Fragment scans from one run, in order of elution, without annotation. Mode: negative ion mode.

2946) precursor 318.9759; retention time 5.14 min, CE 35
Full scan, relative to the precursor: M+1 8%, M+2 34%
peak_mz = 78.9587 92.9274 94.9247 96.9692 108.9013 110.8983 133.0148 150.0417 151.0449 152.9955 171.0060 245.0428 282.0840 283.0865
Relative = 41 8 13 6 3 3 8 36 5 59 22 100 30 10

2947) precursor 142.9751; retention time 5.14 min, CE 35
peak_mz = 59.0135
Relative = 100

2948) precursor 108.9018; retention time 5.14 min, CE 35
peak_mz = 51.2017 55.4182 56.1347 57.3164 62.7346 66.0708 67.5531 68.3235 69.1575 75.7251 87.1584 91.6193
Relative = 82 91 97 77 88 90 75 91 93 98 100 89

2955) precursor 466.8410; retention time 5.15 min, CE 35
peak_mz = 56.0049 59.0134 72.0976 78.9586 92.9275 94.9246 107.8782 108.9016 110.8983 152.9956 171.0061 223.9782 245.0429 282.0847
Relative = 6 15 6 7 16 11 6 14 7 40 17 7 100 10

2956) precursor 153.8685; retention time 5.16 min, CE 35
peak_mz = 67.9813 149.9759 149.9904 150.0051 150.0119 153.8682
Relative = 23 23 32 32 28 100

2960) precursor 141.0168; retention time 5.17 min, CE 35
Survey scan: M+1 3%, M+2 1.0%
peak_mz = 59.0135
Relative = 100

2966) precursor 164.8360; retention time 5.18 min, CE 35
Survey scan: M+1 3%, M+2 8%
peak_mz = 58.1220 85.4377 89.9513 108.5986 126.9613 164.8354
Relative = 16 16 15 18 18 100

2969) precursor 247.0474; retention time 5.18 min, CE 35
peak_mz = 59.0133 78.9586 85.0744 110.8990 175.0758 189.0553 203.1086 219.1743
Relative = 55 39 42 51 100 44 50 54

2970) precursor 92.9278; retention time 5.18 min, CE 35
peak_mz = 51.7454 55.8134 65.0140 65.2767 68.4049 69.3085 71.1540 75.2197 88.6691
Relative = 37 34 100 33 33 36 37 36 39

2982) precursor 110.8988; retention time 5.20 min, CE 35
peak_mz = 51.1326 58.5731 80.4064
Relative = 93 95 100

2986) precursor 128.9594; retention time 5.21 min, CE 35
peak_mz = 50.7004 50.8426 53.0550 54.6203 69.2671 76.1907 123.8582
Relative = 84 77 92 86 100 100 100

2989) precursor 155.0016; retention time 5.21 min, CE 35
peak_mz = 59.0135
Relative = 100

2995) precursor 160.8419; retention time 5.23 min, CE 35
peak_mz = 55.0485 56.9985 59.0134 60.0167 142.0043 160.8416
Relative = 6 6 18 8 7 100

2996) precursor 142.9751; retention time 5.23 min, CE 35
peak_mz = 59.0135
Relative = 100

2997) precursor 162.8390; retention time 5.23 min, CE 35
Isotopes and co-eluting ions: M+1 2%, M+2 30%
peak_mz = 60.0660 61.9880 69.9700 99.0746 114.9542 142.1514 162.8386
Relative = 7 10 8 8 9 8 100

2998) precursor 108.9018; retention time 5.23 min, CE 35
peak_mz = 52.1162 58.7641 96.6094 98.2066
Relative = 100 93 79 97

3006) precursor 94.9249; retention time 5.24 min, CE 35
peak_mz = 69.2425 80.5824 87.8982 88.3339
Relative = 81 91 87 100

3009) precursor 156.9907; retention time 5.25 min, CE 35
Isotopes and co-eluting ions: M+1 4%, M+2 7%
peak_mz = 59.0135
Relative = 100

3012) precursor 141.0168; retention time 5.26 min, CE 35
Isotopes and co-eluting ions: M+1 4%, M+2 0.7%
peak_mz = 59.0135
Relative = 100

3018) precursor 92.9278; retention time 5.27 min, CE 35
peak_mz = 59.0134 64.0063 65.0140 89.9385 92.9276
Relative = 68 52 100 41 52

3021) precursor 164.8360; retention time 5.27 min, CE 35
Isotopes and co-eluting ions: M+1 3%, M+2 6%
peak_mz = 57.9947 62.9086 117.0668 121.0291 164.8356
Relative = 21 20 25 30 100

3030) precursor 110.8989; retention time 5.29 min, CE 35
peak_mz = 52.2959 59.7764 60.2990 68.3103 74.0759 81.0922
Relative = 91 100 86 88 91 94

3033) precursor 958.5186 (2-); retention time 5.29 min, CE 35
peak_mz = 78.9587 88.0400 96.9691 127.0507 128.0346 142.0505 157.9173 158.9250 173.5541 176.9357 207.0770 225.9797 331.1620 442.1938 460.2053 485.1169 603.2626 604.2660 907.6144 925.6245 958.5133 991.4102
Relative = 100 5 8 5 6 4 12 18 9 4 4 6 6 20 4 3 21 4 8 4 21 5

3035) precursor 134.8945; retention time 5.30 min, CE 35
peak_mz = 56.0353 59.0134 99.9253 107.0357 134.8942
Relative = 14 19 29 22 100

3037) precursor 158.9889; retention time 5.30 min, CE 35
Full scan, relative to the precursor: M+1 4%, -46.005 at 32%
peak_mz = 59.0135 60.0167 61.0176
Relative = 100 3 4

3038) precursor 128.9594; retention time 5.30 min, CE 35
peak_mz = 50.1514 57.0341 62.4510 64.5163 65.3458 66.1752 69.3729 70.1528 71.8155 72.6113 76.5790 85.9334 97.3346 101.4376 101.5412 123.9528
Relative = 87 100 81 84 81 80 79 86 89 78 91 92 87 92 84 90

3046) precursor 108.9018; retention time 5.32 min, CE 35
peak_mz = 50.9482 55.3509 62.3935 65.6508 78.1867 82.6345 97.7895 99.8874
Relative = 75 91 100 90 80 82 80 90

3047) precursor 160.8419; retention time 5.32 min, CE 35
peak_mz = 59.0135 61.9880 71.3540 71.6482 75.2777 88.6918 160.8419
Relative = 14 9 9 10 9 9 100

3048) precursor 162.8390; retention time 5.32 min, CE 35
peak_mz = 55.8428 58.6676 58.7675 89.6270 98.8369 147.4218 162.8386
Relative = 13 12 12 14 13 14 100

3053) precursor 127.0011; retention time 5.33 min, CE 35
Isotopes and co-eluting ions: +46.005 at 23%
peak_mz = 59.0135 70.0324 89.0804 92.9555
Relative = 100 5 5 5

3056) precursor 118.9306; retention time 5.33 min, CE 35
peak_mz = 59.0135
Relative = 100

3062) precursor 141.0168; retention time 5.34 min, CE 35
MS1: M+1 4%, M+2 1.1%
peak_mz = 59.0135
Relative = 100

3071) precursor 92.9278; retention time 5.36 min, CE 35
peak_mz = 56.2418 56.3784 59.0135 65.0140 65.0173 76.2310 77.3900 80.2423
Relative = 47 52 83 100 49 60 52 60

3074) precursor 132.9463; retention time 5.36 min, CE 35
peak_mz = 54.9294 59.0134 71.0527 75.0129 111.1060
Relative = 31 100 29 26 25

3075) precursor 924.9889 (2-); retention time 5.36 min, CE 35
peak_mz = 51.0315 54.0057 56.6545 57.6016 59.9249 61.7865 62.9637 66.1094 70.7414 78.9587 96.9691 105.1417 121.6393 127.0508 128.0347 149.9834 149.9901 150.0162 157.9169 158.9248 173.5547 225.9803 246.1687 281.4200 288.1194 351.2408 431.3403 437.7186 442.1945 471.8543 472.8072 548.0781 603.2642 788.6685 840.5464 924.9893
Relative = 4 4 4 4 4 4 5 4 4 100 7 4 4 5 6 4 5 5 11 17 10 6 4 4 5 4 5 4 13 5 4 4 12 4 6 14

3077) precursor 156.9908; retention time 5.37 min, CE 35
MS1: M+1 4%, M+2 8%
peak_mz = 59.0135
Relative = 100

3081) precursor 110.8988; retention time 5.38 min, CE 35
peak_mz = 50.3463 60.2911 62.5709 75.9513 93.7020 98.9352 103.5288
Relative = 78 92 100 80 75 87 80

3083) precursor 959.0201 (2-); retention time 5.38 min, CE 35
peak_mz = 62.9637 78.9587 88.0399 96.9690 127.0507 128.0347 145.0614 157.9172 158.9249 181.0975 207.0771 225.9809 244.1293 288.1203 442.1939 443.1974 460.2050 603.2621 907.6123 908.6172 925.6201 959.0161
Relative = 4 100 7 7 5 6 3 9 16 3 7 4 3 4 17 4 4 21 7 4 4 20

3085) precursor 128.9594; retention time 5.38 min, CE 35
peak_mz = 52.3378 53.6158 68.7487 68.7509 69.6425 85.8619 106.8068 112.0312
Relative = 70 91 71 73 72 76 100 71

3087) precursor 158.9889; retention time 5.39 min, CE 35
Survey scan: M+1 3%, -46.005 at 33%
peak_mz = 59.0135 61.0176
Relative = 100 4

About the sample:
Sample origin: Vibrio cholerae
MS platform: Thermo Fusion Orbitrap
Method: hilic neg
Strain: N16961 background
Material: bacterial cells
Title: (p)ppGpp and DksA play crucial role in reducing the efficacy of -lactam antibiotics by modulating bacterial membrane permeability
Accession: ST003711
